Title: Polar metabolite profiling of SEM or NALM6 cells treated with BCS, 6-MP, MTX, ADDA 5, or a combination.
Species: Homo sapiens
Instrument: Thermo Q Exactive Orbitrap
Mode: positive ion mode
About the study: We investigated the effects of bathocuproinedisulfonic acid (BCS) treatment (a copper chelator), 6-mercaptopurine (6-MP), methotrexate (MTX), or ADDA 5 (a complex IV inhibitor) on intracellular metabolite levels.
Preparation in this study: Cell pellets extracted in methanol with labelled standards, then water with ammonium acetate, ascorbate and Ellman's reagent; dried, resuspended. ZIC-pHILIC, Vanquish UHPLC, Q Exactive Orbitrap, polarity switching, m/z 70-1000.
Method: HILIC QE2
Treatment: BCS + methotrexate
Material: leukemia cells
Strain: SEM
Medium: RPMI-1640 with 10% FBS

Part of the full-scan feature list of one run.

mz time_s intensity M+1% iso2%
223.140 144 7.7e5 - -
260.103 144 7.6e5 - -
353.116 144 6.9e5 - -
310.103 144 6.6e5 - -
364.059 144 6.2e5 - -
731.605 144 5.7e5 - -
311.087 144 5.4e5 - -
276.098 144 5.2e5 - -
310.139 144 4.8e5 - -
258.170 144 4.4e5 - -
361.150 144 3.0e5 - -
119.060 145 1.2e6 - -
237.098 145 1.2e6 - -
148.087 145 1.1e6 - -
421.135 145 1.0e6 - -
470.068 145 9.8e5 - -
131.060 145 9.3e5 - -
333.155 145 7.9e5 - -
363.079 145 7.9e5 - -
280.092 145 7.4e5 - -
369.038 145 7.4e5 - -
290.113 145 6.8e5 - -
419.119 145 6.1e5 - -
148.063 145 4.9e5 - -
305.076 145 4.9e5 - -
315.010 145 4.6e5 - -
123.092 145 4.5e5 - -
191.082 145 3.8e5 - -
293.076 145 3.5e5 - -
308.124 145 3.4e5 - -
437.166 145 3.2e5 - -
210.069 147 6.9e5 - -
181.097 147 6.4e5 - -
90.066 147 5.3e5 - -
139.087 148 1.1e6 - -
249.087 148 1.0e6 - -
292.092 148 3.6e5 - -
815.694 148 3.5e5 - -
239.085 150 9.3e5 - -
236.103 150 9.2e5 - -
149.077 150 4.7e5 - -
285.094 150 4.4e5 - -
235.108 150 3.8e5 - -
840.642 150 3.1e5 - -
376.059 150 2.9e5 - -
776.608 150 2.5e5 - -
171.113 151 1.3e6 - -
221.092 151 1.2e6 - -
412.129 151 1.1e6 - -
193.078 151 9.5e5 - -
238.119 151 8.0e5 - -
178.061 151 5.1e5 - -
446.992 151 4.6e5 - -
296.095 151 3.8e5 - -
160.076 151 3.3e5 - -
283.030 151 2.8e5 - -
265.082 151 2.8e5 - -
349.150 151 2.7e5 - -
206.093 153 8.4e5 - -
478.091 153 6.5e5 - -
340.145 153 6.1e5 - -
271.055 153 4.6e5 - -
208.016 153 4.5e5 - -
300.071 153 4.4e5 - -
78.174 153 3.8e5 - -
87.511 153 3.6e5 - -
261.048 153 3.4e5 - -
195.040 153 3.3e5 - -
212.149 153 3.0e5 - -
106.052 153 3.0e5 - -
191.045 153 2.6e5 - -
270.108 153 1.9e5 - -
167.091 154 8.7e5 - -
80.049 154 4.1e5 - -
109.076 154 3.3e5 - -
192.082 154 3.0e5 - -
190.050 154 2.8e5 - -
267.097 156 1.0e6 - -
378.099 156 7.2e5 - -
84.620 156 6.4e5 - -
150.068 156 5.4e5 - -
181.026 156 4.0e5 - -
380.167 156 2.6e5 - -
192.077 157 4.7e5 - -
310.111 157 3.7e5 - -
252.098 157 3.1e5 - -
174.128 157 2.8e5 - -
308.069 159 2.8e5 - -
449.112 159 2.5e5 - -
138.091 160 4.7e5 - -
289.129 160 3.9e5 - -
338.341 160 3.1e5 - -
226.082 160 2.5e5 - -
408.140 160 2.4e5 - -
388.057 162 1.2e6 23 -
189.114 162 5.9e5 - -
208.072 162 3.3e5 - -
277.129 162 2.7e5 - -
147.092 162 2.6e5 - -
525.101 162 2.5e5 - -
